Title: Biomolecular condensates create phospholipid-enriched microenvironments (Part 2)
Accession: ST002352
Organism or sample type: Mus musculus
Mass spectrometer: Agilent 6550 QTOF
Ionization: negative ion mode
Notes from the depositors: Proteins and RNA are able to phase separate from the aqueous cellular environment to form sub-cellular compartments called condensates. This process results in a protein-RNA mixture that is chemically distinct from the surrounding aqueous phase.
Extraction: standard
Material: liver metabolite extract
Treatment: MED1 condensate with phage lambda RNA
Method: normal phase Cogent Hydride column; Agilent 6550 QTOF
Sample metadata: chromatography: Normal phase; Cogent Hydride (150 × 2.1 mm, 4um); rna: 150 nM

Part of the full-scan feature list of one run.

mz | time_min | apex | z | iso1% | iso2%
435.083 | 1.22 | 3.4e4 | - | - | -
795.516 | 1.22 | 2.7e4 | - | - | -
508.046 | 1.22 | 2.0e4 | - | - | -
126.905 | 1.22 | 1.8e4 | - | - | -
814.337 | 1.22 | 1.7e4 | - | - | -
843.291 | 1.22 | 1.5e4 | - | - | -
416.015 | 1.22 | 1.3e4 | - | - | -
833.029 | 1.22 | 1.2e4 | - | - | -
254.007 | 1.22 | 1.2e4 | - | - | -
320.004 | 1.22 | 1.2e4 | - | - | -
843.031 | 1.22 | 1.2e4 | - | - | -
839.031 | 1.22 | 1.1e4 | - | - | -
771.517 | 1.23 | 3.5e4 | - | - | -
431.088 | 1.23 | 2.7e4 | - | - | -
317.034 | 1.23 | 2.6e4 | - | - | -
328.169 | 1.23 | 2.6e4 | - | - | -
173.057 | 1.23 | 2.3e4 | - | - | -
838.405 | 1.23 | 2.0e4 | - | - | -
416.088 | 1.23 | 1.8e4 | - | - | -
375.982 | 1.23 | 1.6e4 | - | - | -
309.171 | 1.23 | 1.3e4 | - | - | -
439.011 | 1.23 | 1.3e4 | - | - | -
807.028 | 1.23 | 1.3e4 | - | - | -
397.006 | 1.23 | 1.3e4 | - | - | -
955.991 | 1.23 | 1.3e4 | - | - | -
845.027 | 1.23 | 1.2e4 | - | - | -
340.042 | 1.23 | 1.2e4 | - | - | -
837.030 | 1.23 | 1.1e4 | - | - | -
488.018 | 1.23 | 1.0e4 | - | - | -
572.222 | 1.25 | 3.4e4 | - | - | -
769.502 | 1.25 | 2.2e4 | - | - | -
135.971 | 1.25 | 1.9e4 | - | - | -
264.997 | 1.25 | 1.7e4 | - | - | -
272.000 | 1.25 | 1.6e4 | - | - | -
495.012 | 1.25 | 1.6e4 | - | - | -
773.532 | 1.25 | 1.6e4 | - | - | -
355.005 | 1.25 | 1.5e4 | - | - | -
330.162 | 1.25 | 1.5e4 | - | - | -
613.568 | 1.25 | 1.4e4 | - | - | -
232.985 | 1.25 | 1.3e4 | - | - | -
827.030 | 1.25 | 1.3e4 | - | - | -
793.027 | 1.25 | 1.2e4 | - | - | -
785.028 | 1.25 | 1.2e4 | - | - | -
809.029 | 1.25 | 1.2e4 | - | - | -
805.026 | 1.25 | 1.2e4 | - | - | -
566.017 | 1.25 | 1.2e4 | - | - | -
598.022 | 1.25 | 1.1e4 | - | - | -
664.308 | 1.27 | 5.0e4 | - | - | -
137.892 | 1.27 | 4.9e4 | - | - | -
453.009 | 1.27 | 1.4e4 | - | - | -
323.001 | 1.27 | 1.4e4 | - | - | -
599.552 | 1.27 | 1.3e4 | - | - | -
385.009 | 1.27 | 1.3e4 | - | - | -
600.020 | 1.27 | 1.2e4 | - | - | -
100.934 | 1.28 | 2.9e4 | - | - | -
688.266 | 1.28 | 2.7e4 | - | - | -
580.215 | 1.28 | 2.4e4 | - | - | -
716.299 | 1.28 | 2.2e4 | - | - | -
742.331 | 1.28 | 2.2e4 | - | - | -
810.567 | 1.28 | 1.9e4 | - | - | -
307.003 | 1.28 | 1.6e4 | - | - | -
821.031 | 1.28 | 1.2e4 | - | - | -
130.944 | 1.30 | 4.9e4 | - | - | -
658.238 | 1.30 | 3.3e4 | - | - | -
627.475 | 1.30 | 2.1e4 | - | - | -
280.989 | 1.30 | 1.8e4 | - | - | -
535.008 | 1.30 | 1.7e4 | - | - | -
935.314 | 1.30 | 1.6e4 | - | - | -
533.014 | 1.30 | 1.5e4 | - | - | -
653.487 | 1.30 | 1.5e4 | - | - | -
647.019 | 1.30 | 1.5e4 | - | - | -
735.024 | 1.30 | 1.2e4 | - | - | -
913.033 | 1.30 | 1.2e4 | - | - | -
406.014 | 1.30 | 1.1e4 | - | - | -
244.988 | 1.32 | 4.8e4 | - | - | -
776.967 | 1.32 | 4.8e4 | - | - | -
309.000 | 1.32 | 3.6e4 | - | - | -
358.998 | 1.32 | 3.3e4 | - | - | -
495.303 | 1.32 | 2.9e4 | - | - | -
242.990 | 1.32 | 2.4e4 | - | - | -
132.923 | 1.32 | 2.2e4 | - | - | -
405.009 | 1.32 | 2.1e4 | - | - | -
509.004 | 1.32 | 1.8e4 | - | - | -
304.993 | 1.32 | 1.7e4 | - | - | -
599.014 | 1.32 | 1.7e4 | - | - | -
698.286 | 1.32 | 1.7e4 | - | - | -
931.037 | 1.32 | 1.7e4 | - | - | -
469.007 | 1.32 | 1.6e4 | - | - | -
629.485 | 1.32 | 1.6e4 | - | - | -
302.009 | 1.32 | 1.5e4 | - | - | -
519.012 | 1.32 | 1.5e4 | - | - | -
347.999 | 1.32 | 1.5e4 | - | - | -
497.012 | 1.32 | 1.5e4 | - | - | -
196.986 | 1.32 | 1.5e4 | - | - | -
479.011 | 1.32 | 1.4e4 | - | - | -
579.015 | 1.32 | 1.4e4 | - | - | -
325.004 | 1.32 | 1.4e4 | - | - | -
585.010 | 1.32 | 1.4e4 | - | - | -
521.011 | 1.32 | 1.3e4 | - | - | -
447.011 | 1.32 | 1.3e4 | - | - | -
332.012 | 1.32 | 1.2e4 | - | - | -
475.012 | 1.32 | 1.2e4 | - | - | -
482.015 | 1.32 | 1.1e4 | - | - | -
548.018 | 1.32 | 1.1e4 | - | - | -
534.015 | 1.32 | 1.1e4 | - | - | -
496.017 | 1.32 | 1.1e4 | - | - | -
452.995 | 1.33 | 2.9e4 | - | - | -
621.305 | 1.33 | 2.6e4 | - | - | -
467.006 | 1.33 | 2.3e4 | - | - | -
517.009 | 1.33 | 1.9e4 | - | - | -
455.001 | 1.33 | 1.9e4 | - | - | -
330.004 | 1.33 | 1.8e4 | - | - | -
407.008 | 1.33 | 1.6e4 | - | - | -
515.010 | 1.33 | 1.5e4 | - | - | -
138.892 | 1.33 | 1.4e4 | - | - | -
465.010 | 1.33 | 1.4e4 | - | - | -
297.002 | 1.33 | 1.4e4 | - | - | -
331.002 | 1.33 | 1.3e4 | - | - | -
393.005 | 1.33 | 1.1e4 | - | - | -
558.017 | 1.33 | 1.1e4 | - | - | -
478.013 | 1.33 | 1.0e4 | - | - | -
294.987 | 1.35 | 3.8e4 | - | - | -
595.449 | 1.35 | 3.8e4 | - | - | -
481.222 | 1.35 | 2.7e4 | - | - | -
485.003 | 1.35 | 2.0e4 | - | - | -
513.014 | 1.35 | 1.8e4 | - | - | -
292.994 | 1.35 | 1.7e4 | - | - | -
451.009 | 1.35 | 1.6e4 | - | - | -
629.018 | 1.35 | 1.5e4 | - | - | -
483.013 | 1.35 | 1.4e4 | - | - | -
577.016 | 1.35 | 1.4e4 | - | - | -
557.016 | 1.35 | 1.4e4 | - | - | -
85.029 | 1.35 | 1.3e4 | - | - | -
484.013 | 1.35 | 1.2e4 | - | - | -
562.020 | 1.35 | 1.1e4 | - | - | -
376.989 | 1.37 | 3.3e4 | - | - | -
501.442 | 1.37 | 2.2e4 | - | - | -
267.011 | 1.37 | 2.1e4 | - | - | -
481.012 | 1.37 | 1.8e4 | - | - | -
543.489 | 1.37 | 1.7e4 | - | - | -
585.536 | 1.37 | 1.6e4 | - | - | -
529.474 | 1.37 | 1.6e4 | - | - | -
421.002 | 1.37 | 1.4e4 | - | - | -
571.521 | 1.37 | 1.4e4 | - | - | -
599.476 | 1.38 | 4.4e4 | - | - | -
275.023 | 1.38 | 1.6e4 | - | - | -
503.005 | 1.38 | 1.5e4 | - | - | -
431.006 | 1.38 | 1.3e4 | - | - | -
337.143 | 1.40 | 4.0e4 | - | - | -
577.483 | 1.40 | 2.5e4 | - | - | -
527.318 | 1.40 | 1.4e4 | - | - | -
526.019 | 1.40 | 1.1e4 | - | - | -
426.216 | 1.42 | 1.8e4 | - | - | -
323.997 | 1.43 | 3.5e4 | - | - | -
415.248 | 1.43 | 3.3e4 | - | - | -
397.332 | 1.43 | 2.9e4 | - | - | -
414.242 | 1.43 | 2.9e4 | - | - | -
138.020 | 1.43 | 2.7e4 | - | - | -
572.482 | 1.43 | 2.6e4 | - | - | -
352.009 | 1.43 | 2.1e4 | - | - | -
369.301 | 1.45 | 3.7e4 | - | - | -
367.243 | 1.45 | 2.2e4 | - | - | -
370.998 | 1.45 | 1.5e4 | - | - | -
506.015 | 1.45 | 1.4e4 | - | - | -
375.003 | 1.45 | 1.3e4 | - | - | -
522.019 | 1.45 | 1.2e4 | - | - | -
416.017 | 1.45 | 1.2e4 | - | - | -
372.304 | 1.47 | 4.8e4 | - | - | -
297.244 | 1.47 | 4.7e4 | - | - | -
309.171 | 1.47 | 4.3e4 | - | - | -
341.270 | 1.47 | 4.0e4 | - | - | -
355.285 | 1.47 | 3.1e4 | - | - | -
535.248 | 1.47 | 2.7e4 | - | - | -
337.236 | 1.47 | 2.7e4 | - | - | -
435.002 | 1.47 | 2.2e4 | - | - | -
507.014 | 1.47 | 1.3e4 | - | - | -
537.246 | 1.47 | 1.3e4 | - | - | -
331.150 | 1.48 | 5.0e4 | - | - | -
327.250 | 1.48 | 3.4e4 | - | - | -
551.242 | 1.48 | 3.0e4 | - | - | -
339.009 | 1.48 | 1.5e4 | - | - | -
270.999 | 1.48 | 1.3e4 | - | - | -
601.410 | 1.48 | 1.3e4 | - | - | -
443.010 | 1.48 | 1.2e4 | - | - | -
777.024 | 1.48 | 1.2e4 | - | - | -
313.239 | 1.50 | 3.8e4 | - | - | -
269.140 | 1.50 | 3.2e4 | - | - | -
285.208 | 1.50 | 2.7e4 | - | - | -
299.223 | 1.50 | 2.4e4 | - | - | -
491.288 | 1.50 | 2.1e4 | - | - | -
349.212 | 1.50 | 1.6e4 | - | - | -
397.004 | 1.50 | 1.5e4 | - | - | -
449.177 | 1.50 | 1.4e4 | - | - | -
548.021 | 1.50 | 1.1e4 | - | - | -
230.993 | 1.51 | 4.8e4 | - | - | -
521.263 | 1.51 | 2.0e4 | - | - | -
271.192 | 1.51 | 1.5e4 | - | - | -
282.980 | 1.51 | 1.3e4 | - | - | -
402.010 | 1.51 | 1.2e4 | - | - | -
507.287 | 1.53 | 4.4e4 | 1 | 34 | -
244.989 | 1.53 | 4.2e4 | - | - | -
388.298 | 1.53 | 3.8e4 | - | - | -
431.264 | 1.53 | 3.8e4 | - | - | -
352.999 | 1.53 | 2.1e4 | - | - | -
326.023 | 1.53 | 1.6e4 | - | - | -
274.998 | 1.53 | 1.5e4 | - | - | -
401.007 | 1.53 | 1.5e4 | - | - | -
497.279 | 1.53 | 1.2e4 | - | - | -
207.001 | 1.53 | 1.2e4 | - | - | -
498.020 | 1.53 | 1.1e4 | - | - | -
453.249 | 1.55 | 5.0e4 | - | - | -
404.293 | 1.55 | 4.6e4 | - | - | -
130.944 | 1.55 | 3.3e4 | - | - | -
375.982 | 1.55 | 2.5e4 | - | - | -
266.987 | 1.55 | 2.3e4 | - | - | -
525.021 | 1.55 | 2.1e4 | - | - | -
218.965 | 1.55 | 2.1e4 | - | - | -
236.000 | 1.55 | 1.8e4 | - | - | -
418.273 | 1.55 | 1.8e4 | - | - | -
326.027 | 1.55 | 1.8e4 | - | - | -
292.988 | 1.55 | 1.7e4 | - | - | -
405.289 | 1.55 | 1.6e4 | - | - | -
302.999 | 1.55 | 1.6e4 | - | - | -
501.010 | 1.55 | 1.6e4 | - | - | -
393.998 | 1.55 | 1.5e4 | - | - | -
122.976 | 1.55 | 1.5e4 | - | - | -
365.008 | 1.55 | 1.4e4 | - | - | -
585.536 | 1.55 | 1.4e4 | - | - | -
477.004 | 1.55 | 1.4e4 | - | - | -
302.010 | 1.55 | 1.4e4 | - | - | -
247.093 | 1.55 | 1.4e4 | - | - | -
236.999 | 1.55 | 1.4e4 | - | - | -
363.005 | 1.55 | 1.3e4 | - | - | -
286.001 | 1.55 | 1.2e4 | - | - | -
138.892 | 1.55 | 1.2e4 | - | - | -
685.020 | 1.55 | 1.2e4 | - | - | -
392.007 | 1.55 | 1.2e4 | - | - | -
466.016 | 1.55 | 1.2e4 | - | - | -
297.004 | 1.55 | 1.2e4 | - | - | -
393.007 | 1.55 | 1.2e4 | - | - | -
771.028 | 1.55 | 1.1e4 | - | - | -
112.896 | 1.55 | 1.1e4 | - | - | -
815.029 | 1.55 | 1.1e4 | - | - | -
543.489 | 1.55 | 1.1e4 | - | - | -
324.968 | 1.56 | 4.5e4 | - | - | -
437.138 | 1.56 | 4.2e4 | - | - | -
188.982 | 1.56 | 4.0e4 | - | - | -
451.298 | 1.56 | 3.1e4 | - | - | -
403.066 | 1.56 | 2.7e4 | - | - | -
467.292 | 1.56 | 2.6e4 | - | - | -
286.997 | 1.56 | 2.4e4 | - | - | -
204.067 | 1.56 | 2.2e4 | - | - | -
469.304 | 1.56 | 1.9e4 | - | - | -
173.057 | 1.56 | 1.8e4 | - | - | -
435.083 | 1.56 | 1.7e4 | - | - | -
493.296 | 1.56 | 1.6e4 | - | - | -
355.153 | 1.56 | 1.6e4 | - | - | -
439.137 | 1.56 | 1.5e4 | - | - | -
234.997 | 1.56 | 1.5e4 | - | - | -
351.011 | 1.56 | 1.5e4 | - | - | -
329.234 | 1.56 | 1.5e4 | - | - | -
613.568 | 1.56 | 1.5e4 | - | - | -
641.599 | 1.56 | 1.4e4 | - | - | -
289.004 | 1.56 | 1.4e4 | - | - | -
135.971 | 1.56 | 1.4e4 | - | - | -
447.007 | 1.56 | 1.3e4 | - | - | -
557.505 | 1.56 | 1.3e4 | - | - | -
154.998 | 1.56 | 1.2e4 | - | - | -
434.014 | 1.56 | 1.2e4 | - | - | -
301.002 | 1.56 | 1.2e4 | - | - | -
457.010 | 1.56 | 1.2e4 | - | - | -
655.612 | 1.56 | 1.1e4 | - | - | -
819.026 | 1.56 | 1.1e4 | - | - | -
330.092 | 1.58 | 4.3e4 | - | - | -
465.285 | 1.58 | 4.0e4 | - | - | -
420.288 | 1.58 | 3.3e4 | 1 | 37 | 45
473.329 | 1.58 | 3.2e4 | - | - | -
426.993 | 1.58 | 3.1e4 | - | - | -
94.925 | 1.58 | 2.4e4 | - | - | -
321.001 | 1.58 | 1.6e4 | - | - | -
571.518 | 1.58 | 1.4e4 | - | - | -
309.103 | 1.58 | 1.3e4 | - | - | -
508.035 | 1.58 | 1.3e4 | - | - | -
402.277 | 1.58 | 1.3e4 | - | - | -
228.997 | 1.58 | 1.3e4 | - | - | -
627.582 | 1.58 | 1.3e4 | - | - | -
669.631 | 1.58 | 1.2e4 | - | - | -
384.014 | 1.58 | 1.2e4 | - | - | -
416.088 | 1.58 | 1.2e4 | - | - | -
1036.003 | 1.58 | 1.1e4 | - | - | -
406.306 | 1.60 | 3.7e4 | - | - | -
317.040 | 1.60 | 3.7e4 | - | - | -
92.928 | 1.60 | 3.6e4 | - | - | -
523.284 | 1.60 | 1.9e4 | - | - | -
431.088 | 1.60 | 1.7e4 | - | - | -
457.220 | 1.60 | 1.5e4 | - | - | -
222.950 | 1.60 | 1.5e4 | - | - | -
126.905 | 1.60 | 1.4e4 | - | - | -
593.369 | 1.61 | 4.2e4 | - | - | -
381.184 | 1.61 | 3.3e4 | - | - | -
211.932 | 1.61 | 2.0e4 | - | - | -
639.409 | 1.61 | 2.0e4 | - | - | -
215.067 | 1.61 | 1.7e4 | - | - | -
235.954 | 1.61 | 1.5e4 | - | - | -
212.931 | 1.61 | 1.5e4 | - | - | -
383.182 | 1.61 | 1.3e4 | - | - | -
190.960 | 1.63 | 4.4e4 | - | - | -
172.958 | 1.63 | 2.7e4 | - | - | -
383.008 | 1.63 | 1.6e4 | - | - | -
223.999 | 1.63 | 1.5e4 | - | - | -
617.369 | 1.63 | 1.4e4 | - | - | -
290.011 | 1.65 | 5.1e4 | - | - | -
153.005 | 1.65 | 4.4e4 | - | - | -
245.103 | 1.65 | 2.8e4 | - | - | -
665.309 | 1.65 | 2.0e4 | - | - | -
591.355 | 1.65 | 1.6e4 | - | - | -
373.260 | 1.65 | 1.5e4 | - | - | -
286.912 | 1.65 | 1.3e4 | - | - | -
110.899 | 1.66 | 4.4e4 | - | - | -
340.961 | 1.66 | 4.2e4 | - | - | -
312.908 | 1.66 | 3.8e4 | - | - | -
198.955 | 1.66 | 2.5e4 | - | - | -
252.942 | 1.66 | 1.7e4 | - | - | -
268.901 | 1.66 | 1.7e4 | - | - | -
144.971 | 1.66 | 1.3e4 | - | - | -
865.502 | 1.68 | 4.9e4 | - | - | -
140.977 | 1.68 | 3.3e4 | - | - | -
87.972 | 1.68 | 2.1e4 | - | - | -
195.977 | 1.68 | 1.8e4 | - | - | -
637.392 | 1.68 | 1.6e4 | - | - | -
955.979 | 1.68 | 1.5e4 | - | - | -
89.970 | 1.68 | 1.4e4 | - | - | -
457.273 | 1.70 | 4.5e4 | - | - | -
609.363 | 1.70 | 4.4e4 | - | - | -
645.330 | 1.70 | 2.7e4 | - | - | -
218.942 | 1.70 | 2.6e4 | - | - | -
220.939 | 1.70 | 1.9e4 | - | - | -
511.183 | 1.73 | 4.8e4 | - | - | -
302.054 | 1.73 | 4.2e4 | - | - | -
298.022 | 1.73 | 4.1e4 | - | - | -
588.216 | 1.73 | 3.6e4 | - | - | -
535.123 | 1.73 | 3.0e4 | - | - | -
761.527 | 1.73 | 2.6e4 | - | - | -
469.135 | 1.73 | 2.6e4 | - | - | -
834.527 | 1.73 | 2.4e4 | - | - | -
296.617 | 1.73 | 2.1e4 | - | - | -
810.529 | 1.73 | 1.8e4 | - | - | -
182.012 | 1.73 | 1.4e4 | - | - | -
161.010 | 1.73 | 1.4e4 | - | - | -
285.001 | 1.75 | 4.7e4 | - | - | -
335.002 | 1.75 | 3.8e4 | - | - | -
92.996 | 1.75 | 3.1e4 | - | - | -
320.987 | 1.75 | 3.0e4 | - | - | -
352.997 | 1.75 | 3.0e4 | - | - | -
255.088 | 1.75 | 2.9e4 | - | - | -
385.002 | 1.75 | 2.4e4 | - | - | -
218.078 | 1.76 | 3.3e4 | - | - | -
417.008 | 1.76 | 2.4e4 | - | - | -
367.005 | 1.76 | 2.3e4 | - | - | -
157.863 | 1.76 | 2.2e4 | - | - | -
41.002 | 1.76 | 1.9e4 | - | - | -
279.233 | 1.76 | 1.7e4 | - | - | -
156.866 | 1.76 | 1.7e4 | - | - | -
804.359 | 1.76 | 1.5e4 | - | - | -
653.021 | 1.76 | 1.3e4 | - | - | -
226.004 | 1.76 | 1.2e4 | - | - | -
679.021 | 1.76 | 1.2e4 | - | - | -
703.024 | 1.76 | 1.2e4 | - | - | -
721.024 | 1.76 | 1.2e4 | - | - | -
729.024 | 1.76 | 1.1e4 | - | - | -
151.874 | 1.76 | 1.1e4 | - | - | -
803.025 | 1.76 | 1.1e4 | - | - | -
789.257 | 1.78 | 3.9e4 | - | - | -
85.029 | 1.78 | 3.4e4 | - | - | -
281.248 | 1.78 | 3.2e4 | - | - | -
211.010 | 1.78 | 3.0e4 | - | - | -
214.997 | 1.78 | 2.8e4 | - | - | -
1037.595 | 1.78 | 2.7e4 | 1 | 57 | -
154.869 | 1.78 | 2.2e4 | - | - | -
388.066 | 1.78 | 1.9e4 | - | - | -
458.108 | 1.78 | 1.8e4 | - | - | -
205.035 | 1.78 | 1.5e4 | - | - | -
444.092 | 1.78 | 1.5e4 | - | - | -
209.993 | 1.78 | 1.4e4 | - | - | -
589.018 | 1.78 | 1.3e4 | - | - | -
691.021 | 1.78 | 1.2e4 | - | - | -
765.026 | 1.78 | 1.2e4 | - | - | -
751.023 | 1.78 | 1.2e4 | - | - | -
763.025 | 1.78 | 1.1e4 | - | - | -
781.025 | 1.78 | 1.1e4 | - | - | -
747.027 | 1.78 | 1.1e4 | - | - | -
745.024 | 1.78 | 1.1e4 | - | - | -
807.026 | 1.78 | 1.1e4 | - | - | -
419.080 | 1.78 | 1.1e4 | - | - | -
827.029 | 1.78 | 9.9e3 | - | - | -
317.015 | 1.80 | 2.6e4 | - | - | -
1011.579 | 1.80 | 2.5e4 | 1 | 50 | -
859.286 | 1.80 | 1.9e4 | - | - | -
513.014 | 1.80 | 1.6e4 | - | - | -
292.999 | 1.80 | 1.6e4 | - | - | -
